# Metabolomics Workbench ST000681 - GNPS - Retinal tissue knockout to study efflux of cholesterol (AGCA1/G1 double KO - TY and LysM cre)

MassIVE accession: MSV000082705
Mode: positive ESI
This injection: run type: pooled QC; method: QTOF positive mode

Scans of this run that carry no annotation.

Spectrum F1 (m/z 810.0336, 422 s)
Mass|Int.
184.0730|666
770.6070|1000
784.5859|42

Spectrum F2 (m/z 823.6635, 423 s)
Mass|Int.
184.0729|1000
185.0759|110
762.6028|746
764.5294|64
765.6117|242
820.6262|898

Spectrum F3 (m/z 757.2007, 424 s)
Mass|Int.
252.2657|47
264.2681|580
282.2798|78
361.2723|44
363.2892|55
364.2646|161
389.3022|551
516.5100|46
534.5237|138
611.5390|139
752.5582|1000

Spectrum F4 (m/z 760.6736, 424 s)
Mass|Int.
184.0726|1000
185.0752|191
742.6312|65
758.2170|41

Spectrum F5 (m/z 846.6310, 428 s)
Mass|Int.
184.0733|116
788.6176|1000
807.6379|125

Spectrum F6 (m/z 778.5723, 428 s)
Mass|Int.
311.2595|66
337.2749|64
386.2761|23
387.2824|22
389.3037|80
390.2787|29
573.4879|406
591.4992|41
608.5231|123
637.5558|540
778.5756|1000

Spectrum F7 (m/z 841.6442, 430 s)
Mass|Int.
184.0735|244
838.6348|1000
841.6408|353

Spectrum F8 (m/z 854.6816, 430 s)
Mass|Int.
184.0728|188
796.6166|630
838.6326|1000
841.6429|1000
854.6754|164

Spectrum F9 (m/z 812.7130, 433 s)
Mass|Int.
124.9999|41
184.0731|1000
185.0754|267
794.6627|160
810.0831|84

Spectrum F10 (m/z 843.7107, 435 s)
Mass|Int.
184.0725|313
337.2743|58
599.5051|120
617.5104|81
634.5389|74
708.4152|78
708.5565|62
785.6522|1000
787.6052|166

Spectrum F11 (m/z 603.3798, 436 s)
Mass|Int.
143.0154|791
161.0307|86
219.0618|55
279.0935|46
329.2163|613
347.2210|80
349.2440|69
366.2447|58
366.2662|284
515.4173|1000
532.2697|71
532.3856|85
532.4501|192
532.4810|57

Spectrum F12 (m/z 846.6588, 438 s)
Mass|Int.
184.0730|136
650.5861|153
774.5803|216
774.6538|97
788.6176|484
833.6533|1000

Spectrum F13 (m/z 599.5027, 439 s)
Mass|Int.
285.2438|130
301.1398|36
313.2726|153
523.4718|590
535.3348|213
558.5169|79
563.4645|369
573.4928|29
591.4987|40
599.5049|1000

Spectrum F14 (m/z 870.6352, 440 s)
Mass|Int.
184.0739|252
811.5657|45
812.6613|242
814.6359|1000
870.6413|328

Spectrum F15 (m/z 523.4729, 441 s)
Mass|Int.
57.0702|51
59.0625|23
71.0883|64
85.0974|36
123.1204|26
132.1354|30
132.1480|24
250.2554|33
279.0956|35
337.2067|229
337.2296|91
337.2624|29
449.2813|55
449.3383|573
449.3890|44
523.4774|1000

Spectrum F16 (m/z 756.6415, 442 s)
Mass|Int.
184.0730|132
236.2360|42
523.4732|63
576.5732|76
605.5515|906
738.6217|163
746.5938|1000

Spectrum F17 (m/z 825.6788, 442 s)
Mass|Int.
184.0730|191
638.5843|135
762.5792|223
795.6356|69
821.6516|668
825.6702|1000

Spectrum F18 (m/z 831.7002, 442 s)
Mass|Int.
184.0733|367
762.5798|38
773.6553|458
821.6526|134
825.6727|562
831.6971|1000

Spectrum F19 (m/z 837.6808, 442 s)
Mass|Int.
184.0735|397
654.5537|46
773.6541|551
778.5445|82
821.6479|61
825.6720|270
831.6978|1000

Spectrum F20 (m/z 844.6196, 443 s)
Mass|Int.
184.0728|130
654.5513|48
773.6498|195
778.5523|75
785.5497|124
786.6006|449
825.6708|85
831.6937|376
837.6323|1000
844.6240|864

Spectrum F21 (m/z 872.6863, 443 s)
Mass|Int.
184.0729|182
785.5396|124
786.6028|245
814.6334|1000
831.6989|55
837.6234|178
844.6244|417

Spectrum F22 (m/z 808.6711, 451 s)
Mass|Int.
184.0732|468
625.5171|46
628.6014|62
749.5134|73
781.6586|44
790.6539|152
799.6701|1000

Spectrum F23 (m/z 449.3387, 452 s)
Mass|Int.
59.0625|1000
149.0229|242
205.0835|66
313.2737|191
449.3409|210

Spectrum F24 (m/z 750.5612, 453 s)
Mass|Int.
88.1125|112
663.4569|49
721.5070|1000
750.5583|931

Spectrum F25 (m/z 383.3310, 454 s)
Mass|Int.
81.0718|60
129.0675|55
149.0233|471
150.0271|828
151.0288|1000
175.1297|60
203.1296|89
206.0842|142
207.0940|115
281.0971|58
281.1787|47
301.1391|242
309.2293|98
337.1813|51
337.2146|50
337.2295|169
354.2518|373
383.3333|892

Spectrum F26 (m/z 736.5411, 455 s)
Mass|Int.
287.2306|42
337.2741|42
339.2906|389
361.2790|50
575.5034|615
625.5198|356
643.5328|263
660.5572|423
685.4386|1000
736.5447|121

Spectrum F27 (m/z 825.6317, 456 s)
Mass|Int.
184.0722|1000
795.6763|84
813.6848|542

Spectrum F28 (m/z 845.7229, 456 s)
Mass|Int.
184.0724|242
787.6675|1000
813.6830|109
825.6567|214
845.7202|168

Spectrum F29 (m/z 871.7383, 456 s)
Mass|Int.
184.0724|180
787.6690|290
813.6832|1000
866.6633|93
871.7359|179

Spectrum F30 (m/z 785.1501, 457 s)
Mass|Int.
184.0743|76
337.2767|166
339.2900|745
392.2924|245
589.5566|146
601.5179|518
619.5283|106
636.5613|205
730.5759|1000

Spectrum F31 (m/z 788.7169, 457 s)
Mass|Int.
124.9992|42
184.0728|1000
185.0752|337
730.5776|73
770.6642|164
786.1626|97

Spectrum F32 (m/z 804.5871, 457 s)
Mass|Int.
184.0737|241
185.0767|48
385.2746|60
788.6783|69
790.6644|1000
804.5929|246

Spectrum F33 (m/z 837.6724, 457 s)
Mass|Int.
626.5873|248
654.6074|51
750.5818|391
778.6019|120
809.6544|1000
837.6758|723

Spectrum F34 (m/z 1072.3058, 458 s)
Mass|Int.
299.0616|28
355.0704|121
359.0299|21
371.1024|155
429.0897|87
445.1214|107
503.1075|49
519.1374|25
577.1276|13
626.5861|19
630.6194|45
654.6060|21
750.5723|45
778.6024|55
809.6528|132
837.6758|237
954.7140|46
972.7372|50
1037.2810|94
1072.3114|1000

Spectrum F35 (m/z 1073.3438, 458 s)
Mass|Int.
297.0830|66
299.0628|233
355.0697|907
356.0696|265
359.0291|199
371.1018|1000
372.1030|299
429.0902|631
430.0901|195
445.1213|689
446.1209|263
503.1085|284
504.1085|102
519.1412|126
520.1390|58
577.1293|81
778.6019|79
809.6559|157
837.6703|338
972.7463|82
1037.2711|377
1038.2762|560

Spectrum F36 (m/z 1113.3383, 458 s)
Mass|Int.
355.0699|104
356.0710|57
371.1025|108
372.1025|59
429.0896|65
430.0888|44
445.1237|71
446.1216|50
1038.2762|106
1072.3036|314
1073.3130|1000
1074.3082|41
1113.3408|436

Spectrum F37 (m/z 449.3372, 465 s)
Mass|Int.
59.0629|1000
301.1430|901
366.2629|122
371.2099|58

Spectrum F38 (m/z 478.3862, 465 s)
Mass|Int.
88.1127|618
301.1406|1000
366.2680|143
371.1989|56
371.3042|61
449.3324|209
449.3539|72
478.3922|136

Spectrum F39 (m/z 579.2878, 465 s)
Mass|Int.
301.1414|1000
366.2656|69
449.3415|137
478.3915|122

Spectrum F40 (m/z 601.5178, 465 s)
Mass|Int.
301.1413|759
327.2562|77
355.2764|38
383.3191|133
439.3824|80
449.3432|61
478.3886|49
565.5116|31
579.2961|76
579.5359|107
601.5168|1000

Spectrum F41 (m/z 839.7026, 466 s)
Mass|Int.
184.0732|93
652.6016|280
776.5953|426
835.6693|1000
839.6952|513

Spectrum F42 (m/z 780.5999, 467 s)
Mass|Int.
325.2755|41
327.2912|45
337.2751|473
339.2880|46
361.2767|165
413.2671|201
420.3241|308
589.5190|513
615.5743|118
624.5583|131
639.5669|44
756.5901|1000

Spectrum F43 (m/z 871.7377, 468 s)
Mass|Int.
184.0732|102
806.6493|1000
813.6868|493
871.7385|150

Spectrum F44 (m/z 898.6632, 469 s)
Mass|Int.
184.0734|78
715.5988|42
839.5925|152
876.6859|670
898.6664|1000

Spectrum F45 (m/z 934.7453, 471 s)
Mass|Int.
184.0717|94
313.2726|209
551.5024|508
586.5400|72
876.6829|1000

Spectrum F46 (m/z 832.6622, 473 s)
Mass|Int.
184.0724|84
264.2673|47
612.6058|38
630.6155|137
751.5824|26
789.6821|50
792.6728|290
810.6197|494
832.6700|1000

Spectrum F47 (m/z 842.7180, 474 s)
Mass|Int.
184.0728|332
784.5861|44
792.6700|79
810.6052|80
810.6740|46
832.5757|65
832.6705|1000

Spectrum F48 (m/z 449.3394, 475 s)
Mass|Int.
59.0625|1000
149.0218|134
449.3390|224

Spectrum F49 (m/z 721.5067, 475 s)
Mass|Int.
59.0625|80
313.2726|249
339.2892|270
577.5187|1000
667.5280|863
721.5060|637

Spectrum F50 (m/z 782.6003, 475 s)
Mass|Int.
184.0726|220
313.2751|184
339.2886|183
363.2875|154
420.3270|91
577.5167|929
641.5844|43
667.5249|786
721.5057|1000

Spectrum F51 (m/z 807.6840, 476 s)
Mass|Int.
184.0733|698
801.6864|1000
807.6819|207

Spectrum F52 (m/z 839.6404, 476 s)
Mass|Int.
184.0730|313
640.5995|79
764.5907|169
823.6665|525
827.6988|1000

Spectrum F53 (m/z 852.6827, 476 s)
Mass|Int.
184.0728|207
640.6020|27
764.5950|68
780.5732|17
780.6111|17
823.6614|247
827.6982|424
839.6689|389
852.6840|1000

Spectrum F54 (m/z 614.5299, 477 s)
Mass|Int.
314.2776|74
315.2802|41
340.2918|65
341.2974|48
577.5208|812
579.5260|1000

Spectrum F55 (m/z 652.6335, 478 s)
Mass|Int.
265.2531|56
339.2907|1000
603.5362|852
638.5729|117
652.6349|73

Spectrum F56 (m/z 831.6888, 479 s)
Mass|Int.
184.0731|239
339.2907|209
355.2816|36
439.2069|32
495.2660|170
551.3274|191
603.5336|458
607.3932|224
638.5755|52
652.5488|150
652.6354|69
663.4527|738
680.4875|109
680.5939|46
680.6321|48
796.6515|38
831.6959|1000

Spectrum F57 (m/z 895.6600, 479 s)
Mass|Int.
184.0732|82
301.1412|229
603.5387|74
607.3923|41
617.5118|1000
663.4555|130
831.6949|589

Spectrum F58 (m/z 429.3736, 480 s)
Mass|Int.
149.0231|1000
165.0896|43
167.0348|57
279.1618|46
391.2834|182
429.3733|142

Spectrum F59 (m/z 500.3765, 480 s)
Mass|Int.
59.0508|148
117.0931|62
149.0224|201
165.0924|77
175.1314|84
233.1712|66
251.0551|61
279.1557|191
291.2160|117
307.1050|84
363.1715|115
391.2888|627
429.2214|99
429.2659|68
429.3298|83
429.3735|714
475.2966|60
478.3900|1000
483.3542|269
492.3838|185
492.4105|344
500.3824|531

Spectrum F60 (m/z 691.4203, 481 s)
Mass|Int.
301.1400|112
413.2654|320
643.5276|1000
653.5717|75
691.4164|102
